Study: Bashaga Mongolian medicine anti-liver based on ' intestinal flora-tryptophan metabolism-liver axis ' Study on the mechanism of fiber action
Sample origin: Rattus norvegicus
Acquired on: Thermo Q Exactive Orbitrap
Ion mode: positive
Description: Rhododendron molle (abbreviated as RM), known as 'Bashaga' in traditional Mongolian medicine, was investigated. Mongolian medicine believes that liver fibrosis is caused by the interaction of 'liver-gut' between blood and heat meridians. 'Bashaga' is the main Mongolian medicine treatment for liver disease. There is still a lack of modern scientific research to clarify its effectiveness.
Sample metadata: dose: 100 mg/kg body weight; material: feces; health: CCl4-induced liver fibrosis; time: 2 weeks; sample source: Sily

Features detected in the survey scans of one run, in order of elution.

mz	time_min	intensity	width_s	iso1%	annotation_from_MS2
189.1234	1.79	5.5e6	11	-
176.0918	1.79	5.5e6	11	-	C7H14NO4+
245.1132	1.79	2.8e6	11	-	C10H16N2O5 [M+H]+
138.0550	1.89	2.5e6	8	-
128.9509	1.93	3.1e6	15	4
141.9587	2.00	9.6e7	58	-
139.9633	2.00	5.9e6	35	4
143.9591	2.00	3.6e6	56	4
161.9696	2.00	3.1e6	54	-
141.0659	2.07	5.3e6	10	-
212.1029	2.24	3.2e6	10	9
118.0865	2.35	1.7e7	15	5
264.8727	2.38	3.0e6	13	6
200.9724	2.38	2.9e6	56	-
159.9692	2.41	3.9e7	58	3
131.9744	2.41	4.4e6	33	-
142.9620	2.41	3.0e6	60	-
160.1332	2.45	3.7e6	11	10
141.0659	2.49	1.6e7	11	6
136.0619	2.49	1.0e7	9	5	C5H6N5+
123.0555	2.49	5.2e6	11	7
290.1345	2.49	4.5e6	11	12
186.0874	2.49	4.3e6	9	-	C7H12N3O3+
189.1234	2.49	2.5e6	9	-
113.0349	2.52	2.4e7	10	4	Uracil, C4H4N2O2 [M+H]+
212.9593	2.52	9.6e6	10	5
184.9645	2.52	4.3e6	10	-
225.9909	2.52	3.2e6	10	-
230.9699	2.52	3.0e6	10	7
202.9750	2.52	2.8e6	10	-
238.1549	2.52	2.7e6	13	12	C12H20N3O2+
155.0815	2.59	1.2e7	10	7	C7H11N2O2+
133.0319	2.59	8.4e6	10	5
139.9633	2.59	5.8e6	14	-
131.9744	2.59	4.6e6	42	-
104.0533	2.59	2.4e6	12	-
150.0584	2.62	2.1e7	10	-	C5H11NO2S [M+H]+
182.9853	2.62	1.0e7	59	5
158.9614	2.62	3.2e6	43	-
124.0395	2.66	7.3e7	10	7	C6H6NO2+
139.0503	2.66	9.3e6	12	6
171.1492	2.76	2.7e6	14	-	C9H19N2O+
137.0459	2.79	1.6e8	8	6
153.0408	2.79	6.1e7	8	5
160.1333	2.79	4.2e7	8	7
166.0724	2.79	2.8e7	8	6	C6H8N5O+
182.0813	2.79	2.5e7	11	9	C9H12NO3+
204.1343	2.79	2.2e7	8	7	C8H18N3O3+
230.1863	2.79	1.9e7	8	11
260.1241	2.79	5.5e6	8	10
299.1601	2.79	5.0e6	8	18
176.1282	2.79	3.6e6	8	-
192.1595	2.79	3.5e6	8	-
130.0500	2.79	3.4e6	8	-
220.1003	2.79	3.4e6	8	-
250.1549	2.79	3.4e6	8	-
255.1339	2.79	3.3e6	11	-
156.0656	2.79	3.1e6	8	-
154.0248	2.79	2.9e6	8	-
168.0656	2.79	2.9e6	11	-
170.0812	2.79	2.8e6	13	-
232.1543	2.79	2.7e6	8	-
267.1339	2.79	2.6e6	17	-
196.0969	2.83	3.0e7	11	11	C10H14NO3+
434.1889	2.83	1.4e7	8	20
136.0758	2.83	9.6e6	8	-
276.1077	2.83	9.3e6	11	-
165.0547	2.83	7.7e6	8	-
209.1285	2.83	4.8e6	11	8
152.0568	2.83	4.2e6	11	-
138.0549	2.83	3.6e6	13	-
239.1390	2.83	3.5e6	13	-
123.0443	2.83	3.1e6	8	-
230.1135	2.83	2.8e6	11	-
186.0762	2.83	2.6e6	13	-
132.1021	2.86	7.7e7	10	6
184.0605	2.86	9.4e6	13	9
150.0915	2.90	7.2e6	8	-
127.0504	2.90	6.7e6	8	-
362.1598	2.90	3.6e6	6	-
217.1547	2.90	3.0e6	13	-	C10H21N2O3+
166.0500	2.90	2.6e6	13	-
210.1125	2.93	4.6e6	11	10	C11H16NO3+
174.1490	2.93	4.6e6	8	-
269.1495	2.93	3.9e6	17	11
113.9640	2.97	3.4e7	101	2
226.1074	2.97	1.8e7	8	10	C11H16NO4+
158.0813	2.97	1.4e7	8	-	C7H12NO3+
167.0565	2.97	1.0e7	8	-
336.1553	2.97	3.5e6	11	-
248.1142	2.97	2.7e6	11	-
120.0811	3.00	3.4e7	8	8	C8H10N+
166.0864	3.00	3.2e7	8	10	Phenylalanine, C9H11NO2 [M+H]+
223.1442	3.00	6.4e6	11	14
283.1652	3.00	2.5e6	13	-
220.1180	3.04	1.9e7	11	9	pantothenic acid, C9H17NO5 [M+H]+
346.1648	3.04	3.5e6	9	-
128.1436	3.07	3.2e6	9	-	C8H18N+
271.1653	3.11	1.9e7	9	15
295.1654	3.11	1.4e7	11	15
240.1231	3.11	5.6e6	9	10	C12H18NO4+
237.1598	3.11	2.5e6	15	12
162.0551	3.15	8.2e6	9	-	C9H8NO2+
231.1704	3.15	2.4e6	13	10
325.1758	3.18	7.7e6	11	15
188.0708	3.18	6.9e6	9	-
197.1286	3.22	2.7e6	9	-	C10H17N2O2+
144.0809	3.29	9.7e6	9	10	C10H10N+
278.1962	3.29	3.7e6	15	11
330.1197	3.29	3.6e6	9	-
324.1631	3.29	2.9e6	8	-
208.0605	3.36	8.4e7	8	11	C10H10NO4+
162.0550	3.36	4.0e7	11	10	C9H8NO2+
122.0967	3.36	3.2e7	8	9	C8H12N+
258.2064	3.36	8.4e6	11	14
303.0062	3.36	3.7e6	11	-
275.1389	3.36	2.7e6	8	-	C15H19N2O3+
154.9903	3.39	3.5e7	58	4
110.0204	3.39	1.9e7	73	-
172.5201	3.39	7.4e6	9	16
190.0499	3.39	4.1e6	9	-
231.1128	3.39	3.2e6	9	13
439.1863	3.39	3.2e6	9	-
169.9773	3.39	3.1e6	155	-
130.1592	3.43	2.2e8	9	9
306.1909	3.50	3.4e6	11	-	C14H28NO6+
326.1048	3.50	3.3e6	9	-
336.2378	3.50	2.7e6	13	-	C16H34NO6+
235.1692	3.50	2.7e6	9	-
340.2593	3.54	4.3e7	9	40
679.5106	3.54	3.7e7	9	40
701.4924	3.54	2.3e7	11	41
566.4272	3.54	1.4e7	9	33
588.4091	3.54	7.8e6	9	33
135.1169	3.54	7.6e6	9	12
227.1277	3.54	6.7e6	9	13
283.7173	3.54	5.2e6	9	35
195.1380	3.54	4.5e6	9	-
179.0703	3.54	4.1e6	9	12
191.1066	3.54	3.8e6	9	11
163.1117	3.54	3.8e6	9	11
468.3066	3.54	3.7e6	11	20
209.1172	3.54	3.5e6	9	-
367.2193	3.54	3.4e6	9	-
437.1701	3.54	3.2e6	6	-
121.1014	3.54	3.1e6	9	-
365.2322	3.54	2.8e6	21	20
213.1485	3.54	2.7e6	9	-
396.8012	3.61	3.7e7	11	49
453.3432	3.61	2.6e7	9	54
792.5945	3.61	1.5e7	9	48
814.5763	3.61	1.2e7	9	48
509.8853	3.61	9.4e6	6	60
192.0655	3.61	7.1e6	11	-
198.1277	3.61	6.3e6	9	-	C14H16N+
905.6787	3.61	5.1e6	9	56
927.6602	3.61	4.1e6	9	57
302.5646	3.61	3.4e6	9	52
193.1224	3.61	3.0e6	15	11
423.7608	3.61	2.9e6	9	38
595.3484	3.72	7.0e7	11	37
218.2115	3.72	1.5e7	9	12
262.2376	3.72	5.0e6	11	-
364.2327	3.72	4.7e6	9	-
593.3329	3.72	4.4e6	13	36
452.3113	3.72	4.1e6	9	27
203.1431	3.72	3.8e6	9	-	C14H19O+
159.1169	3.72	3.4e6	13	15	C12H15+
249.1484	3.72	3.4e6	11	17	C15H21O3+
267.1589	3.72	3.3e6	9	-
164.0706	3.75	6.3e7	9	11
180.1019	3.75	5.3e6	17	10	C10H14NO2+
219.0652	3.75	2.6e6	11	-
146.0601	3.79	1.8e7	9	10	C9H8NO+
305.1859	3.79	6.4e6	11	21
281.1172	3.79	3.6e6	9	-
295.0965	3.82	7.4e6	9	-
313.1070	3.82	5.5e6	11	17
172.2060	3.82	4.3e6	11	-
348.1441	3.82	2.7e6	9	-
385.0368	3.82	2.6e6	9	-
381.3109	3.86	8.3e7	9	22	C22H41N2O3+
422.2749	3.86	4.5e6	11	21
233.1536	3.86	3.9e6	13	16
179.0703	3.86	3.8e6	9	-
244.2271	3.86	3.4e6	9	-
417.3320	3.86	3.3e6	11	20
393.2746	3.86	3.0e6	11	-
373.1281	3.89	2.0e7	11	19
408.1651	3.89	1.2e7	9	20
401.3373	3.89	5.1e6	11	26	C22H45N2O4+
391.1385	3.89	4.9e6	9	21
413.1206	3.89	2.9e6	9	-
355.1175	3.89	2.4e6	9	-
345.1694	4.00	5.4e6	9	23	C20H25O5+
377.2796	4.00	2.7e6	17	26	C22H37N2O3+
395.2901	4.04	2.3e7	9	21
246.2427	4.04	1.4e7	9	15	C14H32NO2+
399.3214	4.04	5.6e6	11	22	C22H43N2O4+
222.1124	4.04	4.8e6	9	15	C12H16NO3+
